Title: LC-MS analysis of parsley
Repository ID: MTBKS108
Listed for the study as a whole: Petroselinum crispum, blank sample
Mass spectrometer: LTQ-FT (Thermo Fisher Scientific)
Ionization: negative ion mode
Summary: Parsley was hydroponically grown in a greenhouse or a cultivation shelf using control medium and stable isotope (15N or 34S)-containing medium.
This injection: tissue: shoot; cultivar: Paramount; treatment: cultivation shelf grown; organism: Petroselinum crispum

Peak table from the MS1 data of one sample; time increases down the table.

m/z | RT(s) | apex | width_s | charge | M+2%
388.0886 | 2156 | 2.6e4 | 29 | - | -
759.2722 | 2156 | 2.3e4 | 29 | - | -
833.3089 | 2158 | 5.1e4 | 23 | 1 | -
943.4030 | 2160 | 1.1e5 | 15 | 1 | 11
829.3712 | 2160 | 2.8e4 | 27 | 1 | -
812.3171 | 2160 | 2.6e4 | 27 | - | -
614.1707 | 2160 | 2.1e4 | 33 | - | -
909.3831 | 2163 | 9.5e4 | 13 | 1 | -
883.3090 | 2163 | 3.4e4 | 19 | 1 | -
991.4251 | 2163 | 3.4e4 | 17 | 1 | -
508.2119 | 2163 | 2.4e4 | 21 | - | -
614.1916 | 2163 | 2.3e4 | 17 | - | -
671.2556 | 2165 | 5.1e4 | 21 | 1 | -
831.2923 | 2165 | 3.6e4 | 27 | 1 | -
433.1353 | 2167 | 6.8e4 | 13 | - | -
784.2391 | 2167 | 6.7e4 | 23 | 1 | -
805.3353 | 2167 | 5.5e4 | 29 | 1 | -
653.1987 | 2169 | 1.2e5 | 27 | 1 | -
685.1984 | 2169 | 3.5e4 | 17 | 1 | -
979.3007 | 2169 | 3.3e4 | 23 | 1 | -
763.3038 | 2169 | 2.5e4 | 18 | 1 | -
889.3361 | 2169 | 2.2e4 | 17 | 1 | -
433.2080 | 2171 | 9.6e4 | 11 | - | -
655.1515 | 2171 | 7.2e4 | 16 | 1 | -
563.2348 | 2171 | 3.4e4 | 25 | 1 | -
630.1699 | 2171 | 3.3e4 | 12 | 2 | -
614.1552 | 2171 | 2.5e4 | 22 | - | -
741.2614 | 2171 | 2.3e4 | 12 | - | -
709.2560 | 2171 | 2.2e4 | 16 | - | -
769.2565 | 2173 | 1.2e5 | 14 | 1 | -
823.2520 | 2173 | 9.1e4 | 12 | 1 | -
1039.3316 | 2173 | 2.4e4 | 14 | 1 | -
1107.3057 | 2173 | 2.1e4 | 12 | 1 | -
713.3028 | 2175 | 7.6e4 | 18 | 1 | -
927.3722 | 2175 | 6.8e4 | 16 | 1 | -
777.3400 | 2175 | 6.3e4 | 18 | 1 | -
453.1613 | 2175 | 5.8e4 | 25 | 1 | -
617.2299 | 2175 | 3.5e4 | 32 | - | -
885.2883 | 2177 | 4.7e4 | 15 | 1 | 14
871.4179 | 2177 | 4.6e4 | 15 | 1 | 12
387.1297 | 2179 | 8.9e4 | 17 | 1 | -
981.4043 | 2179 | 5.7e4 | 13 | 1 | 11
681.2610 | 2179 | 4.3e4 | 13 | 1 | -
293.1242 | 2179 | 4.2e4 | 21 | - | -
690.9413 | 2179 | 2.1e4 | 38 | - | -
811.2775 | 2181 | 3.2e4 | 17 | 1 | -
969.3943 | 2182 | 3.3e4 | 17 | 1 | -
815.2040 | 2184 | 5.4e4 | 13 | 1 | -
391.1610 | 2188 | 4.5e4 | 25 | - | -
983.3378 | 2190 | 3.6e4 | 10 | 1 | -
983.3739 | 2190 | 3.4e4 | 10 | 1 | -
929.3517 | 2190 | 3.2e4 | 12 | 1 | -
517.1198 | 2190 | 2.9e4 | 12 | 1 | -
971.3631 | 2190 | 2.2e4 | 12 | 1 | -
1123.3739 | 2190 | 2.2e4 | 16 | 1 | -
995.3462 | 2190 | 2.1e4 | 21 | - | -
1125.3434 | 2192 | 5.5e4 | 12 | 1 | 25
1137.3538 | 2192 | 3.5e4 | 14 | 1 | 26
1137.3192 | 2192 | 2.9e4 | 12 | 1 | -
361.1503 | 2192 | 2.5e4 | 23 | 1 | -
947.3875 | 2192 | 2.5e4 | 12 | 1 | -
917.3412 | 2192 | 2.3e4 | 14 | 1 | -
539.2346 | 2194 | 5.2e4 | 12 | 1 | -
605.1727 | 2194 | 3.2e4 | 27 | 1 | -
525.2192 | 2196 | 7.0e4 | 14 | 1 | -
397.2078 | 2196 | 5.1e4 | 16 | 1 | -
773.1783 | 2196 | 2.3e4 | 16 | 1 | -
425.1663 | 2198 | 1.1e5 | 15 | 1 | -
1279.3236 | 2198 | 8.5e4 | 10 | 1 | 18
563.1618 | 2198 | 7.9e4 | 23 | 1 | -
1071.3215 | 2198 | 5.8e4 | 15 | 1 | -
433.1716 | 2198 | 4.8e4 | 23 | 1 | -
759.3081 | 2198 | 2.6e4 | 18 | 1 | -
702.1521 | 2198 | 2.1e4 | 16 | 1 | -
1147.3754 | 2200 | 4.3e4 | 14 | 1 | 18
527.2348 | 2200 | 3.0e4 | 23 | 1 | -
607.2610 | 2200 | 2.4e4 | 23 | - | -
811.3242 | 2200 | 2.4e4 | 21 | 1 | -
532.1752 | 2200 | 2.3e4 | 25 | - | -
731.2608 | 2200 | 2.1e4 | 21 | 1 | -
993.2527 | 2202 | 7.5e4 | 11 | 1 | 12
1233.3189 | 2202 | 5.0e4 | 11 | 1 | 29
857.2000 | 2202 | 3.5e4 | 15 | 1 | -
543.1932 | 2202 | 2.8e4 | 15 | 1 | -
387.1660 | 2202 | 2.5e4 | 35 | - | -
963.3356 | 2202 | 2.5e4 | 17 | 1 | 24
863.3196 | 2204 | 2.9e4 | 25 | 1 | -
541.2138 | 2204 | 2.2e4 | 21 | 1 | -
785.2509 | 2206 | 4.6e4 | 15 | 1 | -
885.2670 | 2206 | 3.0e4 | 19 | 1 | -
529.1565 | 2206 | 2.3e4 | 28 | - | -
354.0911 | 2206 | 2.3e4 | 28 | - | -
771.1988 | 2207 | 5.6e4 | 15 | 1 | -
893.3663 | 2207 | 5.2e4 | 25 | 1 | -
1025.3149 | 2207 | 4.6e4 | 15 | 1 | 21
351.1660 | 2207 | 4.2e4 | 15 | 1 | -
377.1817 | 2207 | 2.5e4 | 21 | - | -
733.2558 | 2207 | 2.1e4 | 26 | 1 | -
533.1512 | 2209 | 4.1e4 | 33 | 1 | -
993.3831 | 2209 | 2.2e4 | 17 | 1 | -
